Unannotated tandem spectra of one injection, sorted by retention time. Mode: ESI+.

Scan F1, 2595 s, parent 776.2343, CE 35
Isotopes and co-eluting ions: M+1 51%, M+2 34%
Large at m/z 371.1467, 502.7311, 645.1952, 701.9167, 757.3916, 758.5266.
Medium at m/z 280.9019, 354.9796, 702.6287, 759.3327.

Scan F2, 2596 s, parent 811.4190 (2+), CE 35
Large at m/z 736.6130.
Medium at m/z 680.0778, 722.6312, 737.4928, 788.0373, 1164.5177, 1165.5608.
Small at m/z 665.8570, 680.9886, 1065.5078.

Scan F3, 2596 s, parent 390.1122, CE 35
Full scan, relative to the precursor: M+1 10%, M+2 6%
Large at m/z 308.0898, 372.2984.
Medium at m/z 164.1258, 271.1556, 297.7025, 321.8790, 343.1958, 371.3271, 380.7800, 381.8857.

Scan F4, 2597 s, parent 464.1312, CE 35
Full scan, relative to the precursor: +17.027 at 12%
Large at m/z 195.0962, 209.0486.
Medium at m/z 193.0346, 194.0857, 196.0880, 207.0317, 208.1096, 211.1589, 445.4084, 446.5033.

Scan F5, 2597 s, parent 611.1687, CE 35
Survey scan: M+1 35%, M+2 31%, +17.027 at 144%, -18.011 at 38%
Large at m/z 398.2803, 449.2370.
Medium at m/z 195.1284, 369.1899, 397.2930, 399.2949, 437.2465, 448.2374, 450.3192, 578.2870.

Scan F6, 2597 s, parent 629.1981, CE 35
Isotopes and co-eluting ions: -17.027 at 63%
Large at m/z 370.9026, 371.9638, 610.3431.
Medium at m/z 223.1706, 354.9786, 356.0534, 444.9502, 593.1371, 593.9878, 611.3049.

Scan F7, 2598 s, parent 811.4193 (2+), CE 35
Large at m/z 736.6314.
Medium at m/z 666.0911, 680.1144, 723.1519, 737.4924, 788.1231, 1164.5591, 1165.5284.
Small at m/z 681.0208, 793.2626.

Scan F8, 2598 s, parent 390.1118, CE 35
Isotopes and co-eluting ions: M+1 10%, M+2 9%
Large at m/z 307.9981, 372.2963.
Medium at m/z 137.1568, 164.0062, 254.1697, 334.1890, 371.3542, 375.0363, 375.9287, 383.7508.

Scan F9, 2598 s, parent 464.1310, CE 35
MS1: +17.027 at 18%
Large at m/z 195.0348, 209.0965.
Medium at m/z 192.9659, 194.1649, 196.0013, 207.0677, 210.1058, 210.9716, 445.3336, 446.2057.

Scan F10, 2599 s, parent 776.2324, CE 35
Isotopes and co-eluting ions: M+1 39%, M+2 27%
Large at m/z 645.3868, 740.6873, 758.5502.
Medium at m/z 281.1667, 371.0201, 445.3450, 688.0266, 701.9006, 702.6009, 739.8512.

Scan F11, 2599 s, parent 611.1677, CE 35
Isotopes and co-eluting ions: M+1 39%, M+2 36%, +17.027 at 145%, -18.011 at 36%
Large at m/z 398.2145, 449.2084.
Medium at m/z 195.0164, 366.2448, 397.2047, 399.1987, 437.1832, 448.2755, 450.2601, 578.2684.

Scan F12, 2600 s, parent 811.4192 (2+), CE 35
Large at m/z 680.0912, 736.3245, 737.0068.
Medium at m/z 666.0638, 680.9490, 722.4232, 788.1476, 1065.5782, 1164.5497, 1165.5520.

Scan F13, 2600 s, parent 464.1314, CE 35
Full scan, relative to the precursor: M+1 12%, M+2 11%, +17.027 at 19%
Large at m/z 195.0072, 209.0941.
Medium at m/z 193.0250, 193.9933, 196.1126, 207.0943, 208.1737, 210.0731, 211.1415.
Small at m/z 446.4688.

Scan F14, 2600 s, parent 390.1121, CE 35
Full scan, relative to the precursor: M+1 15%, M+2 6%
Large at m/z 307.8909, 371.4563, 372.3714.
Medium at m/z 137.1514, 164.1354, 322.0989, 346.3053, 348.2411, 375.0632, 375.9565.

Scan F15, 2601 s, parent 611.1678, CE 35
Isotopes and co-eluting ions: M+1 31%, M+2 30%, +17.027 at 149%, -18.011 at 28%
Large at m/z 397.3129, 398.2604, 449.2562.
Medium at m/z 195.0704, 366.1968, 399.2845, 437.2754, 448.2245, 450.2838, 578.1988.

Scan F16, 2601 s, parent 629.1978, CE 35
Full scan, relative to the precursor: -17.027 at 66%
Large at m/z 356.1299, 370.9326, 371.9206, 445.7537, 593.7372.
Medium at m/z 223.0763, 267.0823, 355.1776, 610.4677, 611.3663.

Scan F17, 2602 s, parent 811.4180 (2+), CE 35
Large at m/z 680.0783, 736.5861.
Medium at m/z 680.9818, 737.4780, 787.8387, 788.5764, 1164.5232, 1165.5511.
Small at m/z 665.8187, 722.3541.

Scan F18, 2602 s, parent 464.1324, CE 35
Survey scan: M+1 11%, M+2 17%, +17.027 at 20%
Large at m/z 195.0185, 209.1995.
Medium at m/z 193.0191, 194.0352, 196.1410, 210.0972, 211.0728, 445.4632, 446.4890.
Small at m/z 207.1640.

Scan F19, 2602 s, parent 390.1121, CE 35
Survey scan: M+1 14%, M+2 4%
Large at m/z 307.9475, 372.3686.
Medium at m/z 137.1160, 165.1995, 344.0493, 371.1505, 374.4177, 375.2624, 376.0290, 380.8274.

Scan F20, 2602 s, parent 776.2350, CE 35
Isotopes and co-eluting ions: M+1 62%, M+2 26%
Large at m/z 502.8738, 645.3976, 701.8138, 702.7569, 740.6378.
Medium at m/z 281.0955, 340.9615, 371.1069, 646.4888, 729.2665.

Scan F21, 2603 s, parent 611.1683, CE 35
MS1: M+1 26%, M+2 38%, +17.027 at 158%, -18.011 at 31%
Large at m/z 398.2411, 449.1798.
Medium at m/z 195.0789, 366.2042, 397.2061, 399.2135, 437.1331, 448.1816, 450.2551, 578.2913.

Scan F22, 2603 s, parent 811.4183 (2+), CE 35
Large at m/z 679.9006, 680.5427, 736.3371, 737.0565.
Medium at m/z 722.6475, 788.1243, 793.7111, 1065.5369, 1164.5681, 1165.5742.

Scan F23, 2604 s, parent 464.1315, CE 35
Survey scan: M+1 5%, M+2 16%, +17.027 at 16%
Large at m/z 195.0957, 209.1320.
Medium at m/z 193.1175, 194.2110, 196.1348, 208.1340, 210.2466, 445.2760, 446.3129.
Small at m/z 227.0687.

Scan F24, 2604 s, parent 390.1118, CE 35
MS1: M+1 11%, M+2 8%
Large at m/z 308.0054, 372.4303.
Medium at m/z 137.0964, 164.2144, 165.1148, 222.1924, 297.0888, 322.2163, 374.8088, 382.2156.

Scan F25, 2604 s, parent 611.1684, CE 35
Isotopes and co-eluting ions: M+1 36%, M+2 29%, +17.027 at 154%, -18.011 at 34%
Large at m/z 398.2396, 449.1982.
Medium at m/z 195.1489, 366.2215, 397.2715, 399.3051, 437.1581, 448.2213, 450.3030, 578.2781.

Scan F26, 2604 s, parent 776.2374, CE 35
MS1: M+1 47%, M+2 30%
Large at m/z 503.0195, 645.5828, 702.0682.
Medium at m/z 354.8459, 371.1252, 558.3979, 739.7810, 740.5743, 757.3837, 758.8503.

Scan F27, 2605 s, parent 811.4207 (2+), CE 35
Large at m/z 736.5927.
Medium at m/z 680.1309, 722.6459, 737.4763, 787.8393, 1164.5798.
Small at m/z 665.8567, 666.5255, 681.0378, 1165.5795.

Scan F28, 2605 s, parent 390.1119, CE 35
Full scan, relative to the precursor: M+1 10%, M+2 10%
Large at m/z 307.9326, 372.4286.
Medium at m/z 137.1120, 164.1222, 165.1758, 321.8891, 375.0413, 376.0637, 380.8372, 382.2759.

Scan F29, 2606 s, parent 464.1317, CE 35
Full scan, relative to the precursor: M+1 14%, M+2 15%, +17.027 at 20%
Large at m/z 195.0359, 209.0861.
Medium at m/z 192.9936, 193.9804, 196.1245, 208.1112, 210.0206, 211.1194, 445.2364, 446.3566.

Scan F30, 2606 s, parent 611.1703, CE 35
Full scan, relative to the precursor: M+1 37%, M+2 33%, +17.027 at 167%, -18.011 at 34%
Large at m/z 398.2090, 449.2352.
Medium at m/z 195.0627, 366.2991, 397.2161, 399.2408, 437.2014, 448.2283, 450.2573, 578.3434.

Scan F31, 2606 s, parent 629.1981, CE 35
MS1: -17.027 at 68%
Large at m/z 223.1071, 355.0980, 371.0111, 371.9677, 445.9244, 610.3126.
Medium at m/z 356.1198, 445.0640, 593.7437, 611.3652.

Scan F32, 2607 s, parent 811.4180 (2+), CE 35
Large at m/z 736.5865.
Medium at m/z 680.0684, 681.0014, 722.6833, 737.4764, 788.1036, 1164.4976, 1165.5581.
Small at m/z 665.7718, 666.5207.

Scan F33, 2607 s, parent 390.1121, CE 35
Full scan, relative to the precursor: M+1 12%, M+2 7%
Large at m/z 308.0320, 372.3483.
Medium at m/z 137.0617, 164.2099, 165.1880, 348.6526, 361.8838, 371.2022, 375.1687, 376.0321.

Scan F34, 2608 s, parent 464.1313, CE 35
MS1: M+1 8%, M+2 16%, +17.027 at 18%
Large at m/z 195.0753, 209.1308.
Medium at m/z 193.1833, 194.0878, 207.1277, 208.1851, 210.1239, 211.1211, 445.4284, 446.3150.

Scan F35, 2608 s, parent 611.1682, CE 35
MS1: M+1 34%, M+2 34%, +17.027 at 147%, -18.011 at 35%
Large at m/z 398.2795, 449.2349.
Medium at m/z 195.1557, 366.2580, 397.2865, 399.2958, 437.2380, 448.2008, 450.3272, 578.2855.

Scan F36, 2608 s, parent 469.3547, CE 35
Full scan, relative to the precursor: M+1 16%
Large at m/z 452.8663.
Medium at m/z 368.3586, 428.1379, 436.9764, 451.3383, 453.9815.
Small at m/z 215.8043, 379.3394, 412.3706, 433.2124.

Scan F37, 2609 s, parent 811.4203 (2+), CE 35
Large at m/z 736.5658.
Medium at m/z 666.0855, 679.8437, 680.6129, 722.6948, 737.5150, 788.1524, 1164.5494.
Small at m/z 793.2170, 1165.5278.

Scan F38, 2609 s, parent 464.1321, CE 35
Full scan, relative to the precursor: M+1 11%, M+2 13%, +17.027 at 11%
Large at m/z 194.9726, 209.1313.
Medium at m/z 192.9914, 193.9720, 208.0743, 445.4917, 446.4176.
Small at m/z 207.1725, 211.1964, 226.9730.

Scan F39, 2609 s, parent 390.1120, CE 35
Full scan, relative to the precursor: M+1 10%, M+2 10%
Large at m/z 308.0140.
Medium at m/z 137.0003, 138.0437, 164.9809, 321.9794, 348.2690, 354.1028, 371.4405, 372.3131, 375.0582.

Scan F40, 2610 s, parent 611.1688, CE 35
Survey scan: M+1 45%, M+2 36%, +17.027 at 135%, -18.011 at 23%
Large at m/z 398.2241, 449.2179.
Medium at m/z 195.0892, 397.2219, 399.2684, 437.2056, 448.2211, 450.2368, 578.2744.
Small at m/z 369.2921.

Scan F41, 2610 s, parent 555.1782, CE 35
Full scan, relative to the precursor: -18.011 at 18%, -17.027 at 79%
Large at m/z 528.8343, 533.0776, 536.3984, 537.3468, 538.4022, 542.1516, 543.1714.
Medium at m/z 407.0836, 508.8640, 539.9091.

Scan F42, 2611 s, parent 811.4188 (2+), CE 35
Large at m/z 680.0692, 736.3240, 737.0788.
Medium at m/z 666.1379, 681.0195, 722.7068, 788.0807, 793.2067, 1164.5461, 1165.5128.

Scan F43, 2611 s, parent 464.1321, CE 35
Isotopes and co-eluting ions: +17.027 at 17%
Large at m/z 195.0987, 209.0612.
Medium at m/z 193.0800, 193.9919, 207.0009, 208.0410, 210.1395, 211.0449, 445.3268, 446.2953.

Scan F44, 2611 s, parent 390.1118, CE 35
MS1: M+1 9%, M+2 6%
Large at m/z 137.0907, 308.1499, 372.3929.
Medium at m/z 164.1962, 297.3095, 322.0944, 343.6630, 371.4349, 374.8027, 375.9763.

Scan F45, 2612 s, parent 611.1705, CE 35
Large at m/z 398.2183, 449.1685.
Medium at m/z 195.0620, 366.1717, 397.2549, 399.3267, 437.1525, 448.1448, 450.3035, 578.2505.

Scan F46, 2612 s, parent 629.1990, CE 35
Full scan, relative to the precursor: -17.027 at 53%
Large at m/z 223.1512, 355.1091, 371.0027, 371.9910, 593.7460, 610.2832.
Medium at m/z 355.9675, 445.9402, 592.8255, 611.3360.

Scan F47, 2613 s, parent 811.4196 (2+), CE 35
Large at m/z 736.2869, 737.0818.
Medium at m/z 666.0421, 679.8010, 680.5488, 722.6179, 787.9000, 788.5793, 1164.6069, 1165.5677.

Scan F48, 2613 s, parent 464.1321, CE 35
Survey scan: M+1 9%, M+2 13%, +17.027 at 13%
Large at m/z 194.0478, 195.0419, 209.1927.
Medium at m/z 192.9871, 196.0179, 207.0744, 210.1492, 211.0252, 445.3347, 446.3957.

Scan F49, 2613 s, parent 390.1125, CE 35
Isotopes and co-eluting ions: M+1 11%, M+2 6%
Large at m/z 308.0883, 372.3812.
Medium at m/z 164.1600, 165.0655, 236.0921, 281.8525, 297.9739, 317.2420, 371.0945, 375.0175.

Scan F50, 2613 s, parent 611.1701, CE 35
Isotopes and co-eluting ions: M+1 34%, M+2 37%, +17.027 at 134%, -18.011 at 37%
Large at m/z 397.2372, 398.2598, 449.2099.
Medium at m/z 195.1554, 366.2361, 399.2380, 437.1334, 448.1871, 450.2575, 578.2545.

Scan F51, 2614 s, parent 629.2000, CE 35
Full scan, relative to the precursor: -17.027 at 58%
Large at m/z 371.0770, 372.0820.
Medium at m/z 223.0976, 355.0352, 356.0757, 444.7295, 445.8278, 593.7263, 611.5917, 614.1740.

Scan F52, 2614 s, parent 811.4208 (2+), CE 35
Large at m/z 736.6219.
Medium at m/z 680.1061, 722.6719, 737.5786, 788.6434, 1164.5608.
Small at m/z 681.0541, 787.8530, 1165.5601, 1221.5491.

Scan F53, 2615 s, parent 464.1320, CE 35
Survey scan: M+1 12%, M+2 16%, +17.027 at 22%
Large at m/z 195.0416, 208.9966.
Medium at m/z 193.0374, 194.1163, 195.9666, 207.1680, 208.0243, 210.1141, 445.3886, 446.3792.

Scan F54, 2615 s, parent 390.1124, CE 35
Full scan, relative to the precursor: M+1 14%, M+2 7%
Large at m/z 307.9282, 371.3747, 372.4153, 374.8711.
Medium at m/z 137.1086, 164.0901, 164.9999, 307.0058, 369.1515, 375.8835.

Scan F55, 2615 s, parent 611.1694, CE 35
Large at m/z 398.2817, 449.2267.
Medium at m/z 195.0933, 366.2363, 397.1824, 399.3069, 437.1865, 448.1837, 450.2920, 578.2466.

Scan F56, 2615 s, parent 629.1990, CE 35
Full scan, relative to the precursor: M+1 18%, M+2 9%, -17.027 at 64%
Large at m/z 356.0172, 371.0362, 371.9210, 593.5475, 611.1140.
Medium at m/z 223.1377, 224.0691, 355.0775, 444.8527, 446.0016.

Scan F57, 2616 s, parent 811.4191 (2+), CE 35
Large at m/z 680.0661, 736.3762, 737.0280.
Medium at m/z 681.0253, 723.0694, 788.0798, 793.2031, 1065.4900, 1164.5311, 1165.5929.

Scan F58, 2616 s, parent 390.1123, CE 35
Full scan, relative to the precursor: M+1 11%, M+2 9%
Large at m/z 307.8831, 372.3377.
Medium at m/z 137.0597, 164.1252, 165.2067, 331.2927, 344.0793, 362.3657, 371.3782, 375.2246.

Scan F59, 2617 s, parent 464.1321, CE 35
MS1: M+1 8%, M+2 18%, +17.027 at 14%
Large at m/z 195.0700, 209.0600.
Medium at m/z 193.0783, 194.0110, 196.0485, 207.9969, 210.1391, 211.1208, 445.4086, 446.4947.

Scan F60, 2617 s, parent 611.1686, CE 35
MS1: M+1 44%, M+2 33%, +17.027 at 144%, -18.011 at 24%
Large at m/z 398.2751, 449.2395.
Medium at m/z 195.0936, 366.1810, 397.2596, 399.3268, 437.1559, 448.1923, 450.3446, 578.2509.

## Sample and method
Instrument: LTQ-FT (Thermo Fisher Scientific)
Sample: blank injection
Data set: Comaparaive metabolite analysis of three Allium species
